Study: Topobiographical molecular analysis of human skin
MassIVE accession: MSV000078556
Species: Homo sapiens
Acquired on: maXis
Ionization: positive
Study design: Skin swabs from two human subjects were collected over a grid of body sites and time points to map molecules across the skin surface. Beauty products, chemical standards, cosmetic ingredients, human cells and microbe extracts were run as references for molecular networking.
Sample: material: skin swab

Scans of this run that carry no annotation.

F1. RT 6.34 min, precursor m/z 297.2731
95.0856;113  97.1029;113  107.0854;99  108.0904;99
109.1021;212  121.0998;140  123.1161;428  124.1202;71
127.1127;214  128.1122;96  131.0885;113  133.0993;176
135.1136;225  137.1319;129  147.1174;74  151.1109;99
153.1253;228  155.1413;203  159.1144;77  161.1329;96
163.1143;137  165.1255;129  169.1218;1000  170.1264;176
179.1396;96  191.1427;71  195.1365;115  209.1540;162
237.1806;80  243.2078;85  251.2381;234  257.2473;71
261.2212;157  262.2220;85  279.2330;956  280.2358;275

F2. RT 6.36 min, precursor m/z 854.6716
91.0524;666  121.0692;666  131.0861;666  133.0827;590
135.0890;692  155.0824;590  163.1065;615  177.1246;538
190.1272;564  194.1091;1000  215.1423;564  221.0585;590
235.1426;615  243.1702;769  245.1896;666  247.1673;564
247.2077;743  248.2090;538  263.1913;538  293.0921;641
316.1427;666  321.1253;538  327.2035;795  347.1711;666
389.2140;615  424.1806;666  437.1439;666  475.1003;692
525.6915;590  581.2599;538  581.3654;666  590.7170;564
773.4380;846  838.5726;718  851.4814;538  851.5700;692

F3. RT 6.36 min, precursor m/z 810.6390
121.0659;350  133.0855;883  141.0664;333  145.1045;317
159.1168;367  167.0916;317  181.0490;383  193.1270;317
195.1159;350  199.0906;333  206.1057;333  216.1641;350
245.1522;400  247.2077;1000  271.1562;350  291.2373;317
293.0410;350  311.2551;350  339.1900;333  355.0877;383
365.1429;317  390.2227;317  395.2541;317  429.2610;350
476.2104;317  495.5625;317  508.7587;350  515.7062;516
537.2186;450  642.8467;383  650.2853;317  677.8146;367
744.7932;433  793.5344;500  794.5356;400  801.4355;466

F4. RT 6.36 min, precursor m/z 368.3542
91.0516;83  106.0866;769  107.0902;116  141.1137;93
175.1483;106  203.1933;120  209.1193;116  227.1299;167
233.0194;106  235.1609;93  257.0826;88  260.2418;93
279.1700;102  307.2637;264  308.2633;88  327.1891;93
345.2159;74  350.3119;162  351.3112;144  365.1346;148
366.1383;1000  366.7701;88

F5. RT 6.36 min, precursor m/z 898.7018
101.0008;435  119.0866;522  131.0839;565  132.0919;500
133.0694;478  133.0851;478  145.0614;478  149.0975;435
158.1202;696  166.0806;522  197.0983;565  198.0345;435
220.1106;478  227.1389;565  239.1872;435  247.2074;805
248.2437;587  253.9839;435  292.9866;435  365.1417;696
378.9975;544  459.1801;478  527.9915;544  545.2574;457
555.4907;522  581.9648;761  619.3383;544  713.3633;652
748.8464;544  773.8556;544  776.8499;478  793.9503;457
842.3109;457  881.5719;587  881.5927;1000  895.4772;587

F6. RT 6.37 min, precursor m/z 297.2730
95.0847;38  97.0697;32  100.0858;28  107.0882;29
117.0710;30  123.0798;28  127.1114;34  135.1141;32
137.0601;25  140.1118;27  141.1269;53  147.1209;25
150.0971;32  151.1121;31  151.1364;29  165.1289;28
168.1497;27  169.1590;353  170.1619;61  177.1285;32
178.1285;25  183.1377;1000  184.1407;124  187.1481;29
195.1364;41  233.2296;60  239.2427;32  251.2370;389
252.2406;132  253.2432;35  257.2477;51  261.2182;65
279.2316;130  280.2339;34  295.2268;37  295.6813;27

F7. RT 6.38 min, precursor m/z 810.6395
119.0489;319  132.0943;319  133.0866;1000  135.0792;347
147.0799;333  155.0726;292  165.0939;306  193.1230;431
200.1047;431  209.1223;375  219.1276;306  222.1448;375
247.2100;528  253.1483;292  265.1658;417  267.1833;319
278.0087;292  289.2248;319  291.2283;569  325.6805;389
335.2578;514  347.1480;292  352.1269;347  353.2060;319
369.2341;333  385.1651;292  400.0873;306  415.1959;306
453.7983;333  466.2969;389  479.2655;347  652.7601;319
727.6337;319  793.5298;694  808.1138;306  808.4699;306

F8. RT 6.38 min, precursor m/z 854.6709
103.0734;632  118.0821;500  119.0866;1000  143.0856;632
143.1070;500  181.0999;658  203.1735;526  204.9913;552
247.2082;552  248.2125;921  281.2336;552  297.1669;605
303.1707;500  319.0944;552  321.2466;658  337.0958;552
379.2919;526  390.3093;526  397.2648;684  399.8805;500
400.0793;552  404.1379;526  429.2405;500  433.0426;579
493.7718;526  500.1274;605  507.2040;552  588.4387;526
614.3021;552  667.2813;632  681.4276;552  690.4149;526
715.8350;605  731.3389;526  837.5576;579  838.5474;921

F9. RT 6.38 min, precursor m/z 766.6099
109.0641;404  121.0648;423  132.0932;385  135.0846;500
147.1137;385  148.0798;404  162.0596;443  178.1264;423
197.0174;404  197.1598;404  211.1016;461  221.1473;654
227.0940;519  229.1540;461  231.1900;481  247.2062;693
248.1342;423  266.1574;500  351.1986;423  381.1489;443
410.0950;423  468.7386;404  469.2295;404  471.1911;404
485.3653;519  514.2266;404  521.2975;404  558.7759;404
571.2473;404  575.1743;461  598.9313;404  749.5021;1000
750.5067;846  751.5084;481  763.0076;443  764.0700;404

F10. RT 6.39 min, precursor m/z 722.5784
109.0620;97  117.0688;105  132.0897;97  133.0847;178
145.0639;105  147.0811;101  177.1141;121  199.1188;85
227.1330;85  230.1573;117  231.1356;85  247.2055;194
259.1494;101  271.1039;89  281.1169;89  283.7263;138
317.2432;138  330.3905;97  365.1348;911  366.1375;174
379.1526;1000  380.1537;154  381.1156;198  381.1605;235
409.2258;89  493.3257;93  515.3002;101  538.8467;93
576.6916;101  577.3172;93  641.3582;113  705.4847;340
706.4742;231  707.3652;97  707.4838;113  720.4415;121

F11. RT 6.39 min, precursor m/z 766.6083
93.0669;266  105.0713;245  121.0649;341  122.0667;255
135.1186;298  136.0886;277  147.0817;468  156.0795;298
177.1116;287  179.0856;223  193.1245;223  198.1102;287
206.0916;223  207.1433;245  222.1420;298  223.1447;245
224.0752;223  257.1945;223  283.1942;287  309.9939;245
335.2546;245  336.2601;223  342.0083;223  362.9955;277
365.1352;309  379.1586;341  423.1814;234  423.2316;234
559.7260;234  642.2578;223  731.2264;223  749.5047;1000
750.5015;532  763.0212;266  763.4001;362  763.8012;223

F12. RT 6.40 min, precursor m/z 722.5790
105.0319;167  121.0650;240  122.0667;145  133.0867;190
146.1027;140  163.1092;123  165.0064;128  175.0993;156
203.1453;128  219.1281;151  247.1551;134  247.2055;525
248.2041;140  255.1579;123  290.1860;140  294.7011;145
295.6986;145  301.1423;140  321.1399;134  335.2619;240
365.1371;1000  368.1386;134  372.2278;134  379.1516;737
380.1555;285  418.9722;123  423.2970;128  514.5110;167
544.2047;140  573.7641;134  635.8998;145  641.3567;195
705.2996;151  705.4738;899  706.4737;480  712.9181;140
